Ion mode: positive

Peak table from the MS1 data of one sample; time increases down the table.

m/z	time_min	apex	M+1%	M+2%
731.299	10.80	1.6e1	-	-
700.359	10.80	1.3e1	-	-
111.983	10.81	1.5e1	-	-
100.017	10.81	7.1e0	-	-
117.930	10.81	4.1e0	-	-
113.019	10.82	1.4e1	-	-
128.954	10.82	4.3e1	-	-
492.255	10.82	1.0e1	-	-
114.969	10.82	8.1e0	-	-
494.316	10.83	4.1e0	-	-
117.966	10.85	1.1e1	-	-
101.006	10.86	6.1e0	-	-
349.157	10.86	4.1e0	-	-
184.988	10.87	2.3e1	-	-
130.008	10.87	1.1e1	-	-
113.016	10.87	1.1e1	-	-
178.989	10.87	4.1e0	-	-
278.226	10.87	3.1e1	-	-
112.967	10.87	1.5e1	-	-
114.965	10.87	8.1e0	-	-
188.969	10.87	4.1e0	-	-
101.010	10.88	5.1e0	-	-
143.961	10.89	2.1e1	-	-
142.962	10.89	6.1e0	-	-
519.323	10.91	3.9e1	-	-
143.959	10.91	2.6e1	-	-
117.934	10.91	5.1e0	-	-
171.999	10.92	1.1e1	-	-
260.888	10.92	4.1e0	-	-
186.958	10.93	3.6e1	-	-
199.994	10.93	4.1e0	-	-
144.976	10.93	8.4e0	-	-
335.135	10.93	4.1e0	-	-
100.012	10.94	1.2e1	-	-
241.891	10.95	2.0e1	-	-
520.273	10.95	1.5e1	-	-
169.991	10.95	1.1e1	-	-
595.290	10.95	7.1e0	-	-
112.514	10.96	1.0e1	-	-
494.322	10.96	1.0e1	-	-
159.965	10.96	9.1e0	-	-
527.233	10.97	1.3e1	-	-
154.987	10.98	1.8e1	-	-
171.996	10.98	1.0e1	-	-
111.985	10.98	1.3e1	-	-
140.963	10.98	8.1e0	-	-
102.032	10.98	7.5e0	-	-
696.416	10.98	4.1e0	-	-
141.965	10.99	4.1e1	-	-
505.257	10.99	3.1e1	-	-
130.970	10.99	2.9e1	-	-
113.017	10.99	1.7e1	-	-
366.375	10.99	9.1e0	-	-
145.951	11.00	1.1e1	-	-
243.889	11.00	7.1e0	-	-
116.973	11.00	4.1e0	-	-
146.982	11.00	4.1e0	-	-
506.268	11.01	8.1e0	-	-
100.016	11.01	7.1e0	-	-
236.942	11.02	6.1e0	-	-
186.963	11.03	3.2e1	-	-
241.890	11.04	1.9e1	-	-
349.133	11.04	7.1e0	-	-
223.981	11.04	5.6e0	-	-
139.992	11.05	3.1e1	-	-
130.967	11.05	3.0e1	-	-
139.987	11.06	3.4e1	-	-
115.964	11.06	2.3e1	-	-
112.519	11.07	1.9e1	-	-
111.985	11.07	1.9e1	-	-
479.298	11.08	3.8e1	-	-
101.074	11.08	1.1e1	-	-
100.010	11.08	9.1e0	-	-
102.138	11.08	5.9e0	-	-
274.872	11.09	4.1e0	-	-
145.991	11.09	4.1e0	-	-
635.204	11.09	2.2e1	-	-
487.246	11.09	2.0e1	-	-
355.282	11.09	4.5e0	-	-
114.076	11.09	4.1e0	-	-
184.989	11.10	3.3e1	-	-
580.295	11.12	1.7e1	-	-
114.017	11.12	6.5e0	-	-
115.967	11.13	2.4e1	-	-
633.203	11.14	1.9e1	-	-
141.002	11.14	1.2e1	-	-
171.985	11.14	8.1e0	-	-
110.521	11.14	4.3e0	-	-
366.381	11.15	1.1e1	-	-
488.239	11.15	1.1e1	-	-
100.012	11.15	1.1e1	-	-
581.292	11.15	1.4e1	-	-
117.957	11.15	1.0e1	-	-
542.324	11.15	7.1e0	-	-
595.314	11.15	6.1e0	-	-
184.983	11.16	2.4e1	-	-
139.024	11.16	5.7e0	-	-
182.974	11.17	1.9e1	-	-
128.953	11.19	2.9e1	-	-
334.247	11.19	1.6e1	-	-
102.030	11.19	6.9e0	-	-
130.972	11.20	3.3e1	-	-
113.019	11.20	1.4e1	-	-
165.990	11.20	1.1e1	-	-
112.520	11.20	1.1e1	-	-
171.999	11.20	8.1e0	-	-
113.965	11.21	4.0e1	-	-
353.269	11.21	3.3e1	-	-
580.302	11.21	2.4e1	-	-
115.964	11.23	2.5e1	-	-
143.960	11.24	2.1e1	-	-
100.011	11.24	7.1e0	-	-
163.982	11.24	6.1e0	-	-
110.020	11.25	3.1e1	-	-
241.889	11.25	1.9e1	-	-
580.283	11.25	1.5e1	-	-
114.969	11.26	4.4e0	-	-
115.967	11.26	2.3e1	-	-
111.980	11.26	1.4e1	-	-
334.252	11.27	2.6e1	-	-
130.010	11.27	8.3e0	-	-
102.013	11.28	7.1e0	-	-
128.954	11.29	2.9e1	-	-
558.163	11.29	1.7e1	-	-
158.002	11.29	1.7e1	-	-
243.889	11.29	1.1e1	-	-
141.000	11.30	1.5e1	-	-
102.128	11.30	5.1e0	-	-
505.261	11.31	3.9e1	-	-
100.510	11.31	3.3e1	-	-
527.251	11.31	2.3e1	-	-
558.186	11.31	1.5e1	-	-
159.968	11.31	1.1e1	-	-
186.960	11.31	3.6e1	-	-
158.008	11.31	1.4e1	-	-
259.209	11.31	1.4e1	-	-
355.287	11.31	8.1e0	-	-
154.989	11.32	2.3e1	-	-
101.006	11.32	6.1e0	-	-
102.084	11.33	4.1e0	-	-
488.250	11.34	3.0e1	-	-
184.987	11.34	2.7e1	-	-
112.521	11.34	1.3e1	-	-
144.983	11.34	8.1e0	-	-
223.982	11.34	6.1e0	-	-
117.959	11.35	1.3e1	-	-
529.260	11.35	9.1e0	-	-
633.211	11.36	2.1e1	-	-
126.965	11.36	7.1e0	-	-
153.979	11.37	7.9e0	-	-
489.254	11.37	2.0e1	-	-
138.974	11.37	9.1e0	-	-
139.989	11.38	3.5e1	-	-
632.208	11.38	1.9e1	-	-
112.955	11.38	1.0e1	-	-
142.986	11.39	6.1e0	-	-
366.375	11.40	2.0e1	-	-
619.259	11.40	1.4e1	-	-
100.011	11.40	7.9e0	-	-
480.301	11.41	1.5e1	-	-
158.006	11.41	1.5e1	-	-
145.954	11.41	1.4e1	-	-
489.162	11.41	5.1e0	-	-
184.984	11.42	2.2e1	-	-
140.996	11.42	2.0e1	-	-
453.237	11.42	5.1e0	-	-
289.136	11.42	4.1e0	-	-
633.206	11.42	1.8e1	61	-
130.971	11.44	2.1e1	-	-
287.624	11.44	1.2e1	-	-
142.983	11.44	1.2e1	-	-
537.308	11.45	2.8e1	-	-
112.519	11.45	2.0e1	-	-
488.253	11.45	1.9e1	-	-
154.985	11.45	1.7e1	-	-
532.343	11.46	1.9e1	-	-
355.289	11.46	6.1e0	-	-
110.523	11.46	5.1e0	-	-
241.887	11.47	1.7e1	-	-
100.015	11.47	9.8e0	-	-
204.143	11.47	7.1e0	-	-
288.133	11.47	5.1e0	-	-
113.014	11.48	1.7e1	-	-
598.297	11.48	1.1e1	-	-
141.962	11.49	4.4e1	-	-
140.959	11.49	1.1e1	-	-
309.213	11.49	9.1e0	-	-
100.960	11.49	7.1e0	-	-
537.301	11.50	3.6e1	-	-
186.962	11.51	4.0e1	-	-
597.310	11.51	2.2e1	-	-
337.272	11.53	3.5e1	-	-
158.000	11.53	1.4e1	-	-
354.278	11.54	2.0e1	-	-
111.518	11.54	1.9e1	-	-
169.981	11.54	9.1e0	-	-
143.958	11.55	2.6e1	-	-
113.017	11.55	2.0e1	-	-
651.240	11.55	6.6e0	-	-
101.075	11.56	1.3e1	-	-
